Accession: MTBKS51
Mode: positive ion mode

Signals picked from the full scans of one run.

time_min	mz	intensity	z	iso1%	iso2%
16.37	437.372	1.5e2	-	-	-
16.37	582.576	1.4e2	-	-	-
16.37	449.375	1.4e2	-	-	-
16.37	425.367	1.2e2	-	-	-
16.37	436.376	1.2e2	-	-	-
16.37	585.488	1.1e2	-	-	-
16.37	504.428	9.3e1	-	-	-
16.37	462.385	9.2e1	-	-	-
16.37	448.367	9.0e1	-	-	-
16.37	638.549	7.2e1	-	-	-
16.37	511.395	6.9e1	-	-	-
16.37	652.662	6.9e1	-	-	-
16.37	688.652	6.4e1	-	-	-
16.37	431.325	6.0e1	-	-	-
16.37	428.403	4.4e1	-	-	-
16.37	716.697	4.0e1	-	-	-
16.37	341.272	3.7e1	-	-	-
16.38	533.460	1.4e2	-	-	-
16.38	453.402	1.3e2	-	-	-
16.38	920.683	1.3e2	-	-	-
16.38	569.466	1.0e2	-	-	-
16.38	664.641	9.3e1	-	-	-
16.38	627.522	8.7e1	-	-	-
16.38	539.520	8.6e1	-	-	-
16.38	925.633	8.1e1	-	-	-
16.38	446.339	8.0e1	-	-	-
16.38	567.443	7.6e1	-	-	-
16.38	394.338	7.4e1	-	-	-
16.38	655.271	4.9e1	-	-	-
16.38	542.559	4.7e1	-	-	-
16.38	338.335	4.6e1	-	-	-
16.38	680.697	4.1e1	-	-	-
16.39	519.450	1.4e2	-	-	-
16.39	545.456	1.4e2	-	-	-
16.39	657.544	1.0e2	-	-	-
16.39	471.361	1.0e2	-	-	-
16.39	655.545	9.4e1	-	-	-
16.39	674.520	7.5e1	-	-	-
16.39	744.584	5.9e1	-	-	-
16.39	727.602	5.1e1	-	-	-
16.39	555.561	4.8e1	-	-	-
16.39	704.693	4.8e1	-	-	-
16.39	597.602	4.4e1	-	-	-
16.39	730.557	4.0e1	-	-	-
16.40	366.313	1.1e2	-	-	-
16.40	512.511	1.0e2	-	-	-
16.40	685.556	9.5e1	-	-	-
16.40	616.457	9.3e1	-	-	-
16.40	514.424	8.2e1	-	-	-
16.40	458.353	5.5e1	-	-	-
16.40	934.714	5.0e1	-	-	-
16.40	475.383	1.5e2	-	-	-
16.40	527.431	1.4e2	-	-	-
16.40	517.430	1.3e2	-	-	-
16.40	640.570	9.6e1	-	-	-
16.40	921.690	7.7e1	-	-	-
16.40	498.496	7.4e1	-	-	-
16.40	676.654	7.4e1	-	-	-
16.40	712.602	7.2e1	-	-	-
16.40	413.377	6.2e1	-	-	-
16.40	382.328	5.2e1	-	-	-
16.40	941.637	5.1e1	-	-	-
16.40	395.336	4.6e1	-	-	-
16.40	879.676	3.4e1	-	-	-
16.40	414.378	3.4e1	-	-	-
16.41	479.418	1.4e2	-	-	-
16.41	646.607	1.2e2	-	-	-
16.41	569.453	1.0e2	-	-	-
16.41	662.633	9.7e1	-	-	-
16.41	925.646	8.4e1	-	-	-
16.41	413.367	6.5e1	-	-	-
16.41	690.678	6.4e1	-	-	-
16.41	661.497	6.3e1	-	-	-
16.41	431.331	6.0e1	-	-	-
16.41	610.183	4.5e1	-	-	-
16.41	675.652	4.1e1	-	-	-
16.42	451.383	1.5e2	-	-	-
16.42	498.390	1.3e2	-	-	-
16.42	509.463	1.3e2	-	-	-
16.42	507.453	1.2e2	-	-	-
16.42	367.302	1.0e2	-	-	-
16.42	641.526	8.9e1	-	-	-
16.42	355.290	7.9e1	-	-	-
16.42	398.367	5.1e1	-	-	-
16.42	514.522	3.4e1	-	-	-
16.43	503.417	1.4e2	-	-	-
16.43	632.596	1.2e2	-	-	-
16.43	882.621	7.4e1	-	-	-
16.43	595.504	7.4e1	-	-	-
16.43	427.384	7.2e1	-	-	-
16.43	635.616	7.0e1	-	-	-
16.43	434.363	6.8e1	-	-	-
16.43	470.461	5.7e1	-	-	-
16.43	666.667	5.6e1	-	-	-
16.43	569.587	4.9e1	-	-	-
16.43	375.266	4.8e1	-	-	-
16.43	322.293	4.3e1	-	-	-
16.44	491.419	1.4e2	-	-	-
16.44	466.404	1.4e2	-	-	-
16.44	607.556	1.3e2	-	-	-
16.44	628.537	1.3e2	-	-	-
16.44	439.385	1.2e2	-	-	-
16.44	599.496	1.1e2	-	-	-
16.44	877.661	1.1e2	-	-	-
16.44	419.337	9.7e1	-	-	-
16.44	638.639	9.2e1	-	-	-
16.44	624.617	9.2e1	-	-	-
16.44	664.658	7.9e1	-	-	-
16.44	690.663	6.7e1	-	-	-
16.44	890.673	6.6e1	-	-	-
16.44	674.648	6.5e1	-	-	-
16.44	672.622	6.0e1	-	-	-
16.44	724.612	5.2e1	-	-	-
16.44	413.271	4.8e1	-	-	-
16.44	432.346	4.0e1	-	-	-
16.44	639.650	3.8e1	-	-	-
16.45	613.504	1.2e2	-	-	-
16.45	476.401	9.5e1	-	-	-
16.45	498.490	7.6e1	-	-	-
16.45	403.293	6.8e1	-	-	-
16.45	660.497	6.7e1	-	-	-
16.45	712.619	6.7e1	-	-	-
16.45	695.572	6.2e1	-	-	-
16.45	846.659	6.1e1	-	-	-
16.45	353.285	6.0e1	-	-	-
16.45	412.378	4.8e1	-	-	-
16.45	704.530	4.6e1	-	-	-
16.45	406.335	4.5e1	-	-	-
16.46	505.434	1.4e2	-	-	-
16.46	335.273	1.4e2	-	-	-
16.46	837.585	1.3e2	-	-	-
16.46	464.400	1.3e2	-	-	-
16.46	599.503	1.3e2	-	-	-
16.46	504.427	1.2e2	-	-	-
16.46	450.387	1.2e2	-	-	-
16.46	574.522	1.2e2	-	-	-
16.46	699.584	7.3e1	-	-	-
16.46	444.350	5.1e1	-	-	-
16.46	341.275	3.7e1	-	-	-
16.46	598.613	3.6e1	-	-	-
16.46	142.097	3.2e1	-	-	-
16.46	543.437	1.5e2	-	-	-
16.46	582.580	1.4e2	1	42	-
16.46	534.487	1.3e2	-	-	-
16.46	518.442	1.1e2	-	-	-
16.46	540.536	1.1e2	1	55	-
16.46	698.597	9.1e1	-	-	-
16.46	426.386	9.0e1	-	-	-
16.46	639.529	8.7e1	-	-	-
16.46	389.280	7.9e1	-	-	-
16.46	853.575	6.2e1	-	-	-
16.47	562.517	1.5e2	-	-	-
16.47	636.623	1.2e2	-	-	-
16.47	450.391	1.1e2	-	-	-
16.47	790.595	9.3e1	-	-	-
16.47	596.604	8.7e1	-	-	-
16.47	553.436	8.3e1	-	-	-
16.47	838.600	8.2e1	-	-	-
16.47	511.487	8.2e1	-	-	-
16.47	514.419	6.9e1	-	-	-
16.47	802.624	6.5e1	1	73	-
16.47	407.331	6.4e1	-	-	-
16.47	743.600	6.0e1	-	-	-
16.47	217.105	6.0e1	-	-	-
16.47	847.655	4.7e1	-	-	-
16.47	665.672	3.7e1	-	-	-
16.48	559.458	1.5e2	-	-	-
16.48	685.531	1.3e2	-	-	-
16.48	422.362	9.2e1	-	-	-
16.48	640.556	9.1e1	-	-	-
16.48	486.388	7.8e1	-	-	-
16.48	596.482	7.4e1	-	-	-
16.48	474.380	7.3e1	-	-	-
16.48	681.565	6.3e1	-	-	-
16.48	412.372	5.9e1	-	-	-
16.48	417.307	5.9e1	-	-	-
16.48	461.270	3.6e1	-	-	-
16.49	499.393	1.3e2	-	-	-
16.49	616.561	1.3e2	-	-	-
16.49	645.545	1.2e2	-	-	-
16.49	629.518	1.2e2	-	-	-
16.49	541.443	1.1e2	-	-	-
16.49	684.574	1.1e2	-	-	-
16.49	579.462	1.0e2	-	-	-
16.49	502.406	9.4e1	-	-	-
16.49	471.354	9.2e1	-	-	-
16.49	415.298	9.2e1	-	-	-
16.49	565.455	8.3e1	-	-	-
16.49	710.599	6.1e1	-	-	-
16.49	727.598	5.8e1	-	-	-
16.49	420.345	4.9e1	-	-	-
16.50	557.447	1.5e2	-	-	-
16.50	618.573	1.5e2	-	-	-
16.50	545.462	1.5e2	-	-	-
16.50	543.435	1.5e2	-	-	-
16.50	425.372	1.3e2	-	-	-
16.50	494.443	1.1e2	-	-	-
16.50	409.344	7.0e1	-	-	-
16.50	809.529	6.7e1	-	-	-
16.50	472.366	6.6e1	-	-	-
16.50	392.300	6.5e1	-	-	-
16.50	728.590	6.5e1	-	-	-
16.50	510.388	5.3e1	-	-	-
16.50	759.598	4.8e1	-	-	-
16.50	349.281	4.6e1	-	-	-
16.50	878.662	3.4e1	-	-	-
16.51	500.401	8.0e1	-	-	-
16.51	802.614	6.5e1	1	73	-
16.51	747.564	6.1e1	-	-	-
16.51	688.653	5.8e1	-	-	-
16.51	809.547	4.8e1	-	-	-
16.51	761.580	3.9e1	-	-	-
16.51	591.522	1.4e2	-	-	-
16.51	793.563	1.4e2	-	-	-
16.51	513.404	1.2e2	-	-	-
16.51	466.411	1.2e2	-	-	-
16.51	634.615	1.1e2	-	-	-
16.51	433.346	1.1e2	-	-	-
16.51	625.518	1.0e2	-	-	-
16.51	567.556	8.8e1	-	-	-
16.51	483.373	8.5e1	-	-	-
16.51	750.546	7.7e1	-	-	-
16.51	795.574	5.5e1	-	-	-
16.51	658.630	5.4e1	-	-	-
16.51	398.364	4.6e1	-	-	-
16.52	618.584	1.3e2	-	-	-
16.52	488.394	8.9e1	-	-	-
16.52	504.438	8.8e1	-	-	-
16.52	429.312	8.5e1	-	-	-
16.52	676.645	7.7e1	-	-	-
16.52	371.273	6.0e1	-	-	-
16.52	755.623	4.9e1	-	-	-
16.52	835.630	3.8e1	-	-	-
16.52	686.659	3.5e1	-	-	-
16.53	545.455	1.4e2	-	-	-
16.53	546.461	1.4e2	-	-	-
16.53	527.424	1.3e2	-	-	-
16.53	481.432	1.1e2	-	-	-
16.53	611.506	9.9e1	-	-	-
16.53	530.438	9.8e1	-	-	-
16.53	597.496	9.6e1	-	-	-
16.53	540.436	9.4e1	-	-	-
16.53	662.643	9.1e1	-	-	-
16.53	490.410	8.5e1	-	-	-
16.53	511.380	7.9e1	-	-	-
16.53	486.385	7.8e1	-	-	-
16.53	765.522	6.8e1	-	-	-
16.53	689.513	5.8e1	-	-	-
16.53	556.573	5.0e1	-	-	-
16.53	399.360	4.1e1	-	-	-
16.53	513.514	3.5e1	-	-	-
16.54	517.432	1.4e2	-	-	-
16.54	749.529	1.4e2	1	55	-
16.54	652.647	7.4e1	-	-	-
16.54	667.558	6.9e1	-	-	-
16.54	674.504	5.0e1	-	-	-
16.54	353.282	4.8e1	-	-	-
16.54	363.285	4.4e1	-	-	-
16.55	705.513	1.5e2	1	47	-
16.55	522.479	1.4e2	-	-	-
16.55	496.460	1.3e2	-	-	-
16.55	509.468	1.2e2	-	-	-
16.55	643.535	1.0e2	-	-	-
16.55	721.503	8.4e1	-	-	-
16.55	554.439	6.5e1	-	-	-
16.55	402.292	5.6e1	-	-	-
16.55	661.627	5.3e1	-	-	-
16.55	336.291	5.1e1	-	-	-
16.55	395.325	4.9e1	-	-	-
16.55	541.538	4.1e1	-	-	-
16.56	765.509	6.8e1	-	-	-
16.56	716.548	6.1e1	-	-	-
16.56	662.488	5.7e1	-	-	-
16.56	741.603	4.8e1	-	-	-
16.56	413.271	4.4e1	-	-	-
16.57	661.498	1.5e2	-	-	-
16.57	510.476	1.4e2	-	-	-
16.57	632.594	1.3e2	-	-	-
16.57	546.476	1.2e2	-	-	-
16.57	678.673	6.8e1	-	-	-
16.57	921.720	3.5e1	-	-	-
16.57	574.511	1.2e2	-	-	-
16.57	642.545	1.2e2	-	-	-
16.57	616.462	9.7e1	-	-	-
16.57	567.450	8.9e1	-	-	-
16.57	544.446	8.4e1	-	-	-
16.57	653.536	8.3e1	-	-	-
16.57	677.461	7.8e1	-	-	-
16.57	469.423	7.0e1	-	-	-
16.57	394.334	7.0e1	-	-	-
16.57	688.661	6.2e1	-	-	-
16.57	676.665	5.7e1	-	-	-
16.57	634.454	3.6e1	-	-	-
16.58	661.485	1.2e2	-	-	-
16.58	433.341	1.0e2	-	-	-
16.58	735.448	8.6e1	-	-	-
16.58	397.335	8.0e1	-	-	-
16.58	324.322	6.0e1	-	-	-
16.58	729.582	5.1e1	-	-	-
16.59	559.464	1.5e2	-	-	-
16.59	505.427	1.3e2	-	-	-
16.59	585.476	1.1e2	-	-	-
16.59	671.553	1.0e2	-	-	-
16.59	609.500	1.0e2	-	-	-
16.59	699.583	8.2e1	-	-	-
16.59	497.473	7.5e1	-	-	-
16.59	667.548	6.9e1	-	-	-
16.59	217.102	6.2e1	-	-	-
16.59	834.632	4.3e1	-	-	-
16.60	584.493	1.3e2	-	-	-
16.60	627.516	1.3e2	-	-	-
16.60	598.502	1.2e2	-	-	-
16.60	523.489	9.7e1	-	-	-
16.60	610.617	7.8e1	-	-	-
16.60	426.386	7.1e1	-	-	-
16.60	712.614	7.0e1	-	-	-
16.60	742.618	6.8e1	-	-	-
16.60	696.585	6.6e1	-	-	-
16.60	837.607	5.6e1	-	-	-
16.61	491.417	1.5e2	-	-	-
16.61	586.481	1.5e2	-	-	-
16.61	603.516	1.3e2	-	-	-
16.61	597.502	1.2e2	-	-	-
16.61	648.630	1.1e2	-	-	-
16.61	698.588	1.1e2	-	-	-
16.61	639.534	8.4e1	-	-	-
16.61	621.516	7.2e1	-	-	-
16.61	607.496	6.9e1	-	-	-
16.61	498.497	6.6e1	-	-	-
16.61	660.488	6.3e1	-	-	-
16.61	470.447	5.4e1	-	-	-
16.61	769.614	3.7e1	-	-	-
16.62	626.529	1.4e2	-	-	-
16.62	424.362	1.4e2	-	-	-
16.62	391.291	1.4e2	-	-	-
16.62	517.423	1.2e2	-	-	-
16.62	602.539	1.2e2	-	-	-
16.62	504.424	1.0e2	-	-	-
16.62	436.371	9.1e1	-	-	-
16.62	511.478	8.5e1	-	-	-
16.62	273.162	7.8e1	-	-	-
16.62	747.562	7.7e1	-	-	-
16.62	514.406	7.1e1	-	-	-
16.62	757.626	4.0e1	-	-	-
16.62	617.467	1.5e2	1	48	-
16.62	453.396	1.3e2	-	-	-
16.62	659.533	1.2e2	-	-	-
16.62	582.490	1.2e2	-	-	-
16.62	510.490	1.2e2	-	-	-
16.62	380.316	1.1e2	-	-	-
16.62	567.459	1.1e2	-	-	-
16.62	660.618	1.0e2	-	-	-
16.62	478.420	9.4e1	-	-	-
16.62	393.315	8.8e1	-	-	-
16.62	399.301	5.6e1	-	-	-
16.62	345.238	5.0e1	-	-	-
16.62	382.324	4.1e1	-	-	-
16.63	521.457	1.4e2	-	-	-
16.63	512.411	1.3e2	-	-	-
16.63	631.531	1.3e2	-	-	-
16.63	499.401	1.2e2	-	-	-
16.63	678.654	9.6e1	-	-	-
16.63	669.560	8.7e1	-	-	-
16.63	674.638	7.6e1	-	-	-
16.63	354.282	6.6e1	-	-	-
16.63	726.622	6.2e1	-	-	-
16.63	754.621	4.9e1	-	-	-
16.63	706.693	4.5e1	-	-	-
16.63	195.120	3.3e1	-	-	-
16.64	634.602	1.2e2	-	-	-
16.64	659.520	1.1e2	-	-	-
16.64	596.496	9.2e1	-	-	-
16.64	669.530	7.8e1	-	-	-
16.64	552.451	7.0e1	-	-	-
16.64	336.287	4.4e1	-	-	-
16.64	345.245	4.2e1	-	-	-
16.64	322.295	4.1e1	-	-	-
16.65	562.521	1.4e2	-	-	-
16.65	583.486	1.2e2	-	-	-
16.65	649.555	9.1e1	-	-	-
16.65	746.564	9.0e1	-	-	-
16.65	662.643	9.0e1	-	-	-
16.65	711.586	7.3e1	-	-	-
16.65	431.329	6.4e1	-	-	-
16.66	519.448	1.2e2	-	-	-
16.66	637.579	1.1e2	-	-	-
16.66	654.564	9.9e1	-	-	-
16.66	457.347	8.9e1	-	-	-
16.66	377.286	8.4e1	-	-	-
16.66	422.360	8.3e1	-	-	-
16.66	512.510	7.8e1	-	-	-
16.66	408.351	7.3e1	-	-	-
16.66	405.311	6.8e1	-	-	-
16.66	788.299	3.4e1	-	-	-
16.67	617.557	7.0e1	-	-	-
16.67	484.482	5.8e1	-	-	-
16.67	420.356	5.3e1	-	-	-
16.67	291.249	4.7e1	-	-	-
16.68	495.445	1.2e2	-	-	-
16.68	616.561	1.0e2	-	-	-
